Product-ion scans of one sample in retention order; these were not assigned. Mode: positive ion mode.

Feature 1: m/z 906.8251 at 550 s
155.055 0.094; 158.962 0.092; 206.137 0.086; 221.084 0.104; 225.898 0.089; 226.953 1.000; 228.957 0.077; 240.149 0.106; 242.927 0.103; 294.939 0.176; 309.037 0.116; 343.059 0.081; 362.926 0.199; 430.911 0.116; 556.889 0.087; 577.464 0.092; 873.099 0.087; 904.646 0.108

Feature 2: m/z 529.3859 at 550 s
122.885 0.410; 140.144 0.785; 158.966 0.326; 166.088 0.326; 199.160 0.312; 216.928 0.306; 236.833 0.306; 257.205 0.368; 284.026 0.375; 363.191 0.306; 381.136 0.319; 459.314 0.347; 467.334 0.292; 482.386 0.340; 483.386 0.326; 485.304 0.299; 510.254 0.438; 529.384 1.000

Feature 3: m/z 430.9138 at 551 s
111.039 0.200; 137.062 0.177; 158.959 0.405; 182.899 0.223; 199.092 0.164; 203.048 0.200; 203.985 0.241; 226.952 0.427; 256.131 0.191; 268.137 0.200; 281.128 0.177; 283.255 0.255; 311.294 1.000; 312.295 0.491; 341.149 0.177; 365.112 0.159; 429.202 0.173; 429.318 0.209

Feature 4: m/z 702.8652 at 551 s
106.971 0.091; 156.952 0.076; 158.964 0.351; 226.952 1.000; 227.952 0.076; 246.898 0.073; 331.186 0.068; 362.929 0.105; 376.858 0.071; 383.900 0.076; 389.889 0.068; 402.267 0.070; 565.126 0.079; 670.361 0.193; 671.382 0.080; 672.409 0.082; 699.983 0.076; 700.388 0.130

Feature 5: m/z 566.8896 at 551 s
122.096 0.203; 151.939 0.211; 158.966 1.000; 190.162 0.187; 226.951 0.474; 269.240 0.195; 298.912 0.223; 371.161 0.195; 491.290 0.199; 499.258 0.299; 542.633 0.267; 542.971 0.251; 543.298 0.203; 551.024 0.199; 563.372 0.291; 564.361 0.283; 565.303 0.199; 565.336 0.203

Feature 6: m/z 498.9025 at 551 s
123.117 0.166; 139.068 0.163; 158.963 1.000; 177.092 0.156; 184.880 0.123; 186.122 0.126; 226.951 0.226; 252.873 0.213; 269.857 0.110; 270.142 0.156; 309.152 0.123; 315.042 0.133; 315.317 0.223; 357.230 0.110; 365.108 0.146; 409.243 0.113; 431.213 0.169; 496.815 0.140

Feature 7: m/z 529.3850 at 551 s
115.024 0.518; 129.983 0.603; 140.152 0.675; 158.962 0.892; 170.116 0.578; 176.010 0.530; 185.116 0.554; 226.954 0.626; 243.126 0.518; 283.285 0.663; 342.260 1.000; 343.267 0.518; 480.323 0.626; 498.947 0.626; 526.846 0.530; 527.333 0.675; 527.659 0.639; 527.884 0.603

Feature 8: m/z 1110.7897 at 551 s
158.964 0.255; 184.040 0.223; 226.948 1.000; 238.985 0.182; 265.951 0.174; 294.948 0.178; 361.149 0.178; 362.925 0.510; 430.912 0.421; 430.956 0.206; 437.185 0.166; 440.278 0.182; 498.895 0.328; 566.899 0.198; 568.887 0.267; 634.875 0.247; 702.863 0.275; 875.812 0.174

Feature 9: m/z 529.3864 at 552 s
140.143 0.521; 144.079 0.699; 149.018 0.603; 156.135 0.671; 203.982 1.000; 221.149 0.685; 237.084 0.794; 283.265 0.973; 321.929 0.589; 463.311 0.589; 483.393 0.616; 484.594 0.740; 487.340 0.521; 505.293 0.521; 526.289 0.589; 526.649 0.671; 527.486 0.891; 529.387 0.630

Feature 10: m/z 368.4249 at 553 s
123.117 0.324; 125.012 0.457; 143.061 0.324; 151.074 0.381; 171.068 0.371; 173.070 0.390; 212.800 0.371; 276.188 0.400; 282.271 0.409; 301.155 0.381; 301.715 0.276; 308.935 0.448; 310.323 0.428; 325.334 0.324; 330.247 0.457; 335.398 0.324; 366.304 0.419; 368.424 1.000

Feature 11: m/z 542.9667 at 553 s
133.082 0.692; 134.084 0.630; 135.000 0.615; 200.955 0.600; 252.876 0.630; 255.062 0.646; 339.309 0.815; 357.252 0.723; 467.257 0.661; 485.269 0.784; 498.405 0.600; 499.276 0.707; 522.633 1.000; 523.097 0.661; 523.293 0.707; 540.381 0.646; 540.469 0.615; 541.301 0.769

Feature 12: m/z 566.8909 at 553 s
117.095 0.290; 133.084 0.223; 154.862 0.214; 158.962 0.603; 162.971 0.219; 199.091 0.268; 210.114 0.223; 226.947 0.692; 283.281 0.295; 523.603 0.263; 542.635 1.000; 542.968 0.393; 543.289 0.362; 544.307 0.214; 563.375 0.531; 564.393 0.303; 564.624 0.219; 565.136 0.263

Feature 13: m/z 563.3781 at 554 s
158.974 0.228; 166.093 0.287; 167.020 0.218; 222.926 0.218; 226.946 0.757; 238.256 0.208; 295.083 0.203; 311.294 0.238; 437.251 0.228; 503.295 0.252; 526.321 0.213; 531.286 0.228; 541.325 0.203; 542.280 0.252; 542.633 1.000; 542.956 0.465; 543.312 0.644; 558.679 0.262

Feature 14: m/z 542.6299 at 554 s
106.950 0.714; 132.984 1.000; 184.886 0.732; 254.868 0.750; 271.144 0.697; 283.268 0.679; 312.113 0.714; 329.237 1.000; 358.257 0.732; 463.748 0.697; 498.382 0.911; 498.608 0.768; 537.263 0.857; 540.835 0.768

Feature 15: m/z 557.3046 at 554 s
133.091 0.368; 144.080 0.322; 169.113 0.264; 177.110 0.241; 209.013 0.247; 216.916 0.270; 221.131 0.293; 248.904 0.287; 265.160 0.287; 305.161 0.253; 419.220 0.253; 422.875 0.276; 429.742 0.247; 467.235 0.241; 513.288 0.305; 552.468 0.270; 554.889 0.379; 557.304 1.000

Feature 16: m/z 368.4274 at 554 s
124.119 0.283; 184.884 0.245; 198.183 0.217; 259.789 0.027; 287.147 0.136; 323.362 0.136; 324.329 0.212; 368.425 1.000

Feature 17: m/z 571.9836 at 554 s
117.962 0.210; 144.078 0.490; 145.084 0.217; 152.083 0.202; 166.088 0.281; 188.104 0.213; 220.926 0.182; 303.970 0.174; 311.304 0.170; 527.950 0.182; 528.130 0.190; 528.643 0.221; 553.329 0.210; 566.999 0.225; 569.956 0.198; 570.052 0.237; 570.407 0.190; 571.978 1.000

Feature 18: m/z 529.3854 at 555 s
119.082 0.707; 121.104 1.000; 121.989 0.690; 123.110 0.620; 123.130 0.793; 131.066 0.776; 140.145 0.707; 171.104 0.569; 177.108 0.758; 192.944 0.620; 212.167 0.620; 226.955 0.707; 342.267 0.569; 356.827 0.828; 482.389 0.586; 482.943 0.638; 513.248 0.931; 527.289 0.862

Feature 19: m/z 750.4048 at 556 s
141.137 0.200; 165.010 0.225; 242.936 0.230; 254.969 0.210; 387.221 0.325; 580.683 0.250; 655.052 0.295; 693.360 0.495; 694.377 0.285; 695.346 0.315; 707.342 0.250; 709.372 1.000; 710.387 0.500; 711.371 0.615; 712.382 0.390; 712.454 0.280; 715.398 0.210; 719.409 0.240

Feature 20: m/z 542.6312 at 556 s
134.996 0.882; 138.131 0.797; 140.148 0.848; 144.072 0.898; 215.123 0.797; 224.909 0.729; 227.955 0.831; 249.080 0.627; 251.135 0.594; 308.183 0.661; 312.320 0.780; 315.183 0.763; 352.154 0.644; 481.414 0.831; 495.277 0.594; 499.262 0.949; 513.613 1.000; 524.296 0.797

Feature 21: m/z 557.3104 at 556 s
123.040 0.357; 133.089 0.500; 144.072 0.429; 149.116 0.357; 173.073 0.349; 221.140 0.413; 227.129 0.326; 270.096 0.357; 279.725 0.357; 288.775 0.373; 496.332 0.532; 513.270 0.746; 527.838 0.484; 528.277 0.389; 532.962 0.453; 554.291 0.349; 554.856 0.349; 557.304 1.000

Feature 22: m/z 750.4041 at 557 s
176.166 0.257; 193.049 0.240; 193.980 0.229; 219.094 0.262; 226.956 0.235; 313.042 0.268; 446.703 0.251; 631.429 0.224; 653.499 0.262; 694.354 0.328; 695.337 0.229; 709.374 0.732; 710.380 0.820; 711.383 1.000; 728.325 0.240; 729.421 0.372; 747.921 0.284; 747.979 0.279

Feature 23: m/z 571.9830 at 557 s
117.958 0.371; 134.091 0.457; 171.042 0.486; 200.884 0.448; 226.941 0.448; 233.907 0.428; 274.055 0.371; 329.251 0.381; 436.885 0.419; 453.938 0.371; 482.323 0.438; 527.966 0.438; 528.290 0.600; 542.966 0.390; 553.329 0.400; 562.591 0.390; 569.377 0.495; 571.987 1.000

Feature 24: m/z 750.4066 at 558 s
151.086 0.219; 284.261 0.219; 335.066 0.214; 349.266 0.214; 413.258 0.180; 447.903 0.219; 448.152 0.180; 515.935 0.204; 573.020 0.199; 587.876 0.272; 693.342 0.281; 693.516 0.243; 694.343 0.335; 704.725 0.175; 709.384 1.000; 710.371 0.403; 710.464 0.175; 711.385 0.447

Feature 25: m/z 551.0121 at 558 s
115.961 0.812; 117.963 0.594; 133.980 0.781; 166.954 0.625; 176.938 0.594; 245.010 0.797; 281.148 0.609; 321.932 0.812; 343.211 0.719; 371.959 0.641; 432.764 0.594; 526.650 0.734; 527.967 1.000; 528.280 0.719; 528.610 0.750; 528.973 0.828; 547.963 0.922; 548.322 0.625

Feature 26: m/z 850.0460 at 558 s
150.015 0.303; 211.996 0.262; 226.953 0.269; 326.739 0.359; 353.381 0.421; 410.771 0.290; 416.856 0.310; 451.969 0.303; 458.846 0.269; 581.993 0.400; 675.982 0.290; 780.498 0.297; 807.885 0.345; 807.993 1.000; 808.983 0.359; 846.976 0.365; 847.461 0.310; 848.000 0.297

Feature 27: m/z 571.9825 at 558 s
117.964 0.810; 150.016 0.897; 157.844 0.845; 174.940 0.897; 220.930 0.741; 226.953 0.741; 232.898 0.672; 288.934 0.724; 414.961 0.759; 453.104 0.690; 460.339 0.776; 493.772 1.000; 528.996 0.862; 543.285 0.810; 568.864 0.845; 569.297 0.724; 570.315 0.690; 570.393 0.966

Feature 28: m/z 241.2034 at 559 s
95.090 0.406; 106.948 0.385; 107.067 0.615; 123.112 1.000; 156.895 0.220; 183.080 0.461; 204.993 0.561; 208.102 0.626; 209.105 0.319; 212.130 0.341; 223.119 0.297

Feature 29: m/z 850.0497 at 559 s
107.965 0.260; 284.862 0.279; 306.888 0.443; 340.289 0.215; 404.758 0.240; 496.048 0.304; 543.952 0.209; 555.799 0.247; 606.753 0.215; 621.754 0.310; 635.973 0.215; 675.985 0.266; 719.345 0.316; 781.805 0.240; 808.003 1.000; 846.483 0.380; 847.767 0.272; 850.058 0.228

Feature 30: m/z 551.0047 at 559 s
95.013 1.000; 115.962 0.367; 117.960 0.596; 119.955 0.358; 166.948 0.440; 180.038 0.422; 183.950 0.449; 205.081 0.367; 247.938 0.395; 260.006 0.404; 298.354 0.449; 322.962 0.532; 327.182 0.514; 379.032 0.358; 505.383 0.449; 527.961 0.404; 528.268 0.395; 548.867 0.449

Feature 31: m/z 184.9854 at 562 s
97.967 0.389; 98.960 1.000; 101.948 0.397; 102.933 0.305; 105.870 0.290; 114.957 0.305; 115.980 0.275; 116.969 0.855; 118.969 0.893; 119.037 0.313; 120.947 0.305; 126.969 0.794; 127.975 0.298; 128.962 0.313; 130.951 0.389; 148.962 0.336; 152.956 0.420; 155.974 0.336

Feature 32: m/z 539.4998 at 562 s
102.091 0.703; 107.969 0.703; 166.029 0.812; 176.996 0.641; 197.142 0.875; 213.884 0.703; 240.121 0.781; 247.931 0.828; 250.896 0.750; 250.936 0.672; 283.258 0.812; 305.895 0.750; 373.965 0.734; 395.477 0.734; 424.461 0.656; 489.491 0.781; 507.474 0.766; 536.640 1.000

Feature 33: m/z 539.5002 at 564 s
175.986 0.479; 214.910 0.461; 273.973 0.444; 311.972 0.513; 321.930 0.453; 339.969 0.556; 357.308 0.453; 395.483 1.000; 433.465 0.837; 451.488 0.444; 451.529 0.427; 451.992 0.641; 453.964 0.658; 482.781 0.419; 484.458 0.581; 489.460 0.496; 525.280 0.556; 537.407 0.444

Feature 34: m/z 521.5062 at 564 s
95.013 0.793; 167.940 0.724; 168.022 0.896; 214.918 0.741; 216.946 0.931; 218.964 0.896; 222.943 0.724; 247.925 0.845; 248.995 0.845; 300.921 0.896; 380.766 0.965; 403.857 0.759; 431.940 0.811; 449.231 0.741; 475.046 0.759; 484.305 0.845; 505.969 1.000; 519.956 0.811

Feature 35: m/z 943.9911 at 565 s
214.914 0.592; 221.893 0.350; 250.940 0.308; 282.900 0.333; 352.853 0.525; 360.914 0.383; 362.868 0.325; 446.720 0.433; 492.875 0.300; 553.062 0.392; 606.219 0.300; 675.850 0.517; 768.594 0.608; 844.548 0.342; 857.636 0.325; 871.270 0.425; 913.523 0.292; 943.979 1.000

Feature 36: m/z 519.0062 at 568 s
106.890 0.862; 150.971 0.707; 188.981 0.759; 213.942 0.689; 228.909 0.707; 244.191 1.000; 249.916 0.845; 250.911 0.741; 302.805 0.811; 321.921 0.741; 339.933 0.689; 339.991 0.862; 376.286 0.828; 385.785 0.776; 387.813 0.689; 400.373 0.793; 454.941 0.741; 481.099 0.845

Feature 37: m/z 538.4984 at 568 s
146.900 0.367; 150.966 1.000; 170.971 0.422; 175.058 0.383; 183.875 0.398; 225.943 0.383; 247.108 0.453; 250.927 0.492; 271.215 0.508; 303.904 0.461; 333.792 0.406; 376.460 0.422; 395.482 0.820; 397.880 0.398; 404.493 0.500; 432.325 0.500; 437.463 0.375; 507.532 0.453

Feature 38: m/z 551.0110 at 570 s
115.958 1.000; 115.982 0.222; 116.961 0.296; 117.961 0.251; 153.999 0.404; 166.933 0.222; 247.928 0.414; 248.913 0.222; 321.928 0.241; 366.978 0.232; 371.863 0.246; 413.842 0.227; 429.956 0.217; 437.276 0.217; 447.831 0.291; 449.796 0.217; 456.311 0.296; 463.311 0.236

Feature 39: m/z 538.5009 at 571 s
182.781 0.398; 185.951 0.678; 214.913 0.356; 241.771 0.373; 334.312 0.458; 341.921 0.424; 348.734 0.441; 370.981 0.373; 377.465 0.415; 392.373 0.534; 404.484 0.415; 431.187 0.365; 431.291 0.449; 441.481 0.475; 445.942 0.441; 451.495 1.000; 508.739 0.390; 513.626 0.398

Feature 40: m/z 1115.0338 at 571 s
150.976 0.094; 156.887 0.105; 176.003 0.120; 176.991 0.096; 177.009 0.085; 192.020 0.132; 193.016 0.103; 193.766 0.090; 193.976 0.079; 194.035 1.000; 195.039 0.113; 196.034 0.697; 197.049 0.117; 528.931 0.077; 773.662 0.090; 945.213 0.117; 948.612 0.090; 1033.576 0.090

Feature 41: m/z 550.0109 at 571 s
115.961 1.000; 117.957 0.242; 119.962 0.223; 125.987 0.223; 167.031 0.237; 233.913 0.213; 243.942 0.242; 247.934 0.246; 253.297 0.256; 298.921 0.223; 307.995 0.303; 317.934 0.284; 319.937 0.242; 321.934 0.289; 357.327 0.270; 420.958 0.280; 459.916 0.261; 513.748 0.261

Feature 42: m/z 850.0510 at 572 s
124.075 0.169; 165.962 0.189; 248.917 0.213; 251.318 0.177; 267.020 0.169; 268.923 0.173; 285.154 0.173; 315.940 0.165; 319.925 0.201; 370.970 0.217; 386.846 0.189; 471.945 0.169; 506.301 0.169; 668.652 0.189; 675.981 0.667; 677.233 0.229; 804.353 0.213; 807.998 1.000

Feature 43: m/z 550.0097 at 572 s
115.958 1.000; 121.962 0.264; 131.962 0.297; 144.039 0.264; 165.949 0.307; 220.265 0.278; 232.977 0.255; 247.927 0.396; 248.909 0.340; 250.913 0.321; 275.903 0.255; 280.911 0.264; 320.940 0.260; 327.981 0.255; 338.932 0.241; 357.885 0.250; 362.864 0.245; 501.226 0.316

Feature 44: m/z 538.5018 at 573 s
175.991 0.682; 213.024 0.879; 245.874 0.849; 250.911 0.667; 315.027 0.864; 330.966 0.682; 359.721 0.803; 391.719 0.697; 395.479 0.879; 436.295 0.742; 442.490 0.849; 451.982 1.000; 452.955 0.924; 454.936 0.682; 456.223 0.758; 458.781 0.924; 460.501 0.803; 477.187 0.788

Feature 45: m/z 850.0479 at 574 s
208.973 0.176; 245.933 0.124; 306.885 0.156; 359.940 0.124; 489.293 0.140; 545.980 0.150; 561.605 0.160; 561.954 0.179; 601.802 0.143; 635.386 0.140; 635.983 0.150; 675.965 0.134; 679.472 0.169; 713.783 0.147; 724.833 0.130; 796.734 0.140; 808.000 1.000; 808.990 0.160

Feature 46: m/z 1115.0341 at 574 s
103.010 0.102; 146.992 0.098; 150.868 0.098; 161.119 0.096; 162.007 0.112; 165.012 0.078; 176.024 0.087; 194.036 1.000; 195.040 0.085; 195.961 0.112; 196.034 0.354; 267.818 0.076; 367.825 0.076; 562.180 0.115; 639.114 0.078; 757.910 0.081; 895.203 0.078; 921.995 0.091

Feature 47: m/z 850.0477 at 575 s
175.986 0.431; 259.955 0.647; 264.056 0.441; 322.922 0.480; 349.965 0.422; 352.102 0.441; 393.237 0.471; 434.480 0.471; 476.283 0.490; 498.480 0.451; 675.969 0.833; 738.015 0.451; 761.613 0.451; 803.320 0.569; 807.219 0.441; 808.000 1.000; 808.128 0.431; 808.997 0.461

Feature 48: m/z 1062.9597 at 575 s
132.111 0.467; 139.054 0.522; 164.979 0.489; 174.980 0.589; 242.998 0.500; 281.342 0.489; 441.996 0.544; 829.347 0.467; 907.686 0.544; 950.360 0.400; 977.951 0.567; 995.935 0.422; 996.043 0.533; 1021.961 0.400; 1038.964 0.400; 1039.936 1.000; 1040.923 0.444; 1041.918 0.400

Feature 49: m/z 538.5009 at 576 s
145.116 0.833; 160.985 0.636; 231.915 0.697; 322.039 0.636; 330.973 0.651; 348.047 0.788; 348.295 0.667; 366.799 0.712; 371.787 0.697; 399.275 0.636; 419.110 0.651; 433.953 1.000; 441.009 0.712; 451.495 0.833; 455.760 0.788; 472.897 0.667; 474.786 0.697; 508.206 0.667

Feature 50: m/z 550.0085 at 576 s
95.012 0.166; 113.912 0.166; 114.887 0.169; 115.960 1.000; 118.957 0.154; 134.973 0.157; 156.990 0.154; 175.986 0.275; 250.913 0.224; 306.000 0.160; 317.942 0.169; 335.792 0.160; 347.820 0.154; 374.247 0.196; 431.945 0.151; 433.978 0.157; 486.919 0.157; 545.954 0.208

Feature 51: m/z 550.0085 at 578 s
113.963 0.188; 115.960 1.000; 116.964 0.152; 118.965 0.138; 131.077 0.116; 133.969 0.342; 184.955 0.227; 227.922 0.161; 229.926 0.186; 236.960 0.313; 250.908 0.129; 393.868 0.129; 409.159 0.145; 442.014 0.145; 445.775 0.134; 523.986 0.127; 543.939 0.186; 545.974 0.261

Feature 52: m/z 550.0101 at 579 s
97.872 0.216; 115.959 1.000; 133.920 0.225; 140.136 0.216; 168.981 0.225; 170.940 0.247; 175.997 0.247; 247.933 0.330; 256.960 0.238; 319.996 0.269; 321.924 0.304; 330.969 0.251; 353.358 0.295; 374.917 0.242; 391.967 0.216; 392.756 0.251; 396.869 0.264; 545.984 0.260

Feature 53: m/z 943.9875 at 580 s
295.165 0.326; 424.953 0.341; 498.796 0.326; 521.301 0.304; 600.177 0.326; 642.833 0.459; 657.755 0.363; 686.400 0.333; 706.702 0.304; 720.210 0.400; 749.528 0.304; 758.617 0.319; 761.695 0.296; 785.086 0.296; 796.964 0.311; 821.291 0.348; 871.582 0.304; 944.000 1.000

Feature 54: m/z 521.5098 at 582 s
95.046 0.614; 131.063 0.786; 229.928 0.614; 267.961 0.500; 274.810 0.514; 297.852 0.571; 305.923 0.586; 317.186 0.571; 339.973 0.829; 360.865 0.786; 377.882 0.543; 393.221 0.700; 411.961 0.571; 424.912 0.543; 439.785 1.000; 453.968 0.643; 455.921 0.543; 478.157 0.543

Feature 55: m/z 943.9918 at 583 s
390.035 0.667; 404.998 0.793; 414.855 0.651; 490.064 0.540; 494.803 0.524; 498.493 0.841; 504.068 0.540; 506.860 0.603; 602.583 0.619; 622.682 0.508; 667.247 0.730; 693.657 0.492; 809.645 0.825; 815.927 0.555; 826.534 0.555; 835.635 0.540; 922.004 1.000; 923.010 0.667

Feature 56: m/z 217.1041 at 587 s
114.947 0.641; 115.050 1.000; 128.064 0.533; 170.966 0.250; 174.902 0.293; 175.970 0.130; 202.892 0.283; 217.101 0.533

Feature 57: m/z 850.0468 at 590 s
245.933 0.308; 276.972 0.243; 311.174 0.243; 328.968 0.249; 348.977 0.249; 470.692 0.254; 543.949 0.330; 590.875 0.211; 599.743 0.227; 608.706 0.270; 644.898 0.211; 654.603 0.211; 675.983 0.249; 676.678 0.265; 808.003 1.000; 808.128 0.216; 809.002 0.222; 810.042 0.249

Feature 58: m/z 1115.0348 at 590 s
107.965 0.160; 134.998 0.098; 191.096 0.101; 192.017 0.120; 194.033 1.000; 195.034 0.104; 196.031 0.215; 197.041 0.178; 198.110 0.089; 210.001 0.126; 219.005 0.172; 516.947 0.117; 567.815 0.104; 782.717 0.101; 809.231 0.095; 859.526 0.092; 903.576 0.095; 964.666 0.114

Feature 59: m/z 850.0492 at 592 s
227.919 0.175; 257.930 0.159; 299.941 0.183; 458.035 0.191; 471.962 0.167; 545.575 0.171; 563.951 0.159; 581.536 0.167; 610.735 0.207; 651.801 0.163; 675.980 0.268; 762.706 0.175; 797.661 0.171; 806.477 0.171; 808.001 1.000; 808.992 0.451; 809.051 0.219; 839.327 0.252

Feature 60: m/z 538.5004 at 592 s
95.009 0.703; 119.046 0.784; 133.028 0.676; 150.971 0.527; 231.803 0.595; 237.952 0.487; 256.966 0.662; 265.101 0.487; 295.904 0.648; 319.928 0.608; 323.380 0.635; 335.831 0.567; 341.936 0.852; 385.472 0.608; 440.837 0.554; 454.933 1.000; 509.896 0.473; 525.919 0.608

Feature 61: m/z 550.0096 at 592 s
107.975 0.557; 113.965 0.506; 115.959 1.000; 116.959 0.671; 133.970 0.962; 135.976 0.519; 185.948 0.557; 234.867 0.570; 238.975 0.557; 247.944 0.532; 251.981 0.506; 306.902 0.684; 313.958 0.671; 330.974 0.709; 341.932 0.532; 347.783 0.544; 389.288 0.874; 429.462 0.557

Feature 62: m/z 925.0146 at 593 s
453.948 0.047; 565.963 0.080; 657.971 0.031; 677.981 0.115; 789.992 0.094; 790.985 0.039; 922.009 1.000; 923.012 0.352

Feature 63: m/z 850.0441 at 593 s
154.998 0.235; 155.182 0.290; 319.932 0.278; 340.913 0.247; 346.978 0.290; 501.996 0.228; 593.098 0.309; 599.733 0.241; 642.817 0.395; 644.686 0.253; 655.984 0.265; 672.011 0.235; 675.992 0.438; 706.934 0.241; 807.833 0.278; 808.017 1.000; 808.998 0.636; 809.067 0.228

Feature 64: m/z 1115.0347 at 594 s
150.990 0.260; 174.003 0.290; 192.008 0.397; 193.991 0.328; 194.034 1.000; 195.033 0.458; 196.006 0.328; 196.031 0.695; 197.041 0.298; 204.022 0.290; 212.005 0.252; 725.041 0.298; 805.826 0.313; 844.715 0.267; 858.113 0.344; 922.015 0.420; 1036.552 0.275; 1110.996 0.267

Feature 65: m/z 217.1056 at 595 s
128.062 0.521; 143.075 1.000; 164.912 0.372; 168.916 0.426; 168.955 0.458; 170.966 0.500; 174.989 0.404; 184.083 0.340

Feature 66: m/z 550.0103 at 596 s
95.011 0.210; 111.972 0.214; 114.966 0.191; 115.959 1.000; 117.955 0.448; 133.969 0.346; 134.968 0.210; 164.032 0.191; 170.989 0.195; 183.953 0.198; 227.928 0.218; 247.927 0.206; 254.979 0.327; 277.937 0.237; 321.927 0.343; 429.066 0.191; 442.494 0.214; 451.960 0.296

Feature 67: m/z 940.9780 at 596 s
176.975 0.714; 375.915 0.482; 435.172 0.554; 475.757 0.982; 526.612 1.000; 530.057 0.482; 580.817 0.625; 655.357 0.643; 695.046 0.607; 714.682 0.411; 721.770 0.393; 744.778 0.536; 771.620 0.554; 855.754 0.286; 902.996 0.250; 923.016 0.428; 927.908 0.554; 932.029 0.518

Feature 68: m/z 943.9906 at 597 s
226.179 0.313; 424.481 0.339; 451.981 0.432; 456.907 0.288; 480.488 0.398; 566.966 0.271; 608.706 0.271; 622.736 0.339; 631.674 0.280; 651.740 0.305; 677.978 0.280; 699.735 0.339; 716.242 0.365; 723.734 0.356; 724.698 0.305; 773.003 0.322; 773.866 0.313; 944.001 1.000

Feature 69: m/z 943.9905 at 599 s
278.176 0.278; 294.048 0.222; 316.761 0.227; 329.255 0.199; 348.997 0.239; 373.407 0.386; 395.470 0.233; 507.494 0.233; 565.408 0.244; 619.140 0.244; 657.987 0.375; 670.624 0.188; 672.578 0.250; 686.264 0.239; 763.663 0.261; 772.670 0.227; 827.582 0.301; 943.984 1.000

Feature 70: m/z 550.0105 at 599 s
95.009 0.336; 111.129 0.400; 113.961 0.400; 115.959 1.000; 123.954 0.504; 161.030 0.520; 184.948 0.304; 205.974 0.352; 213.925 0.304; 217.917 0.344; 229.915 0.296; 247.916 0.304; 279.961 0.288; 352.842 0.312; 409.335 0.280; 433.954 0.296; 442.498 0.312; 453.934 0.352

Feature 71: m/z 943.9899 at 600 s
156.170 1.000; 349.671 0.689; 386.747 0.689; 395.486 0.667; 418.495 0.911; 442.481 0.778; 445.854 0.800; 466.667 0.733; 537.807 0.778; 567.715 0.845; 615.847 0.822; 626.791 1.000; 652.624 0.889; 667.669 0.956; 691.902 0.733; 760.806 0.800; 830.006 0.911; 901.986 0.778

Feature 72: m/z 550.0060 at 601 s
95.005 0.389; 113.986 0.310; 115.959 1.000; 116.965 0.714; 123.955 0.294; 135.962 0.365; 166.938 0.333; 176.972 0.349; 177.044 0.357; 248.923 0.373; 267.014 0.413; 339.925 0.310; 342.842 0.325; 354.860 0.317; 368.455 0.452; 379.916 0.325; 474.935 0.310; 545.966 0.294

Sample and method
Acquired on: maXis
Study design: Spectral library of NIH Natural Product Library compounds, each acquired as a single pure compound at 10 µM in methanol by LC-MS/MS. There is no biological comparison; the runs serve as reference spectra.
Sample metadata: run type: standard; method: Bruker maXis qTOF, positive ESI, C18 reversed phase LC-MS/MS; material: natural product library compound MLS001162662
Data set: NIH Natural Products Library
Accession: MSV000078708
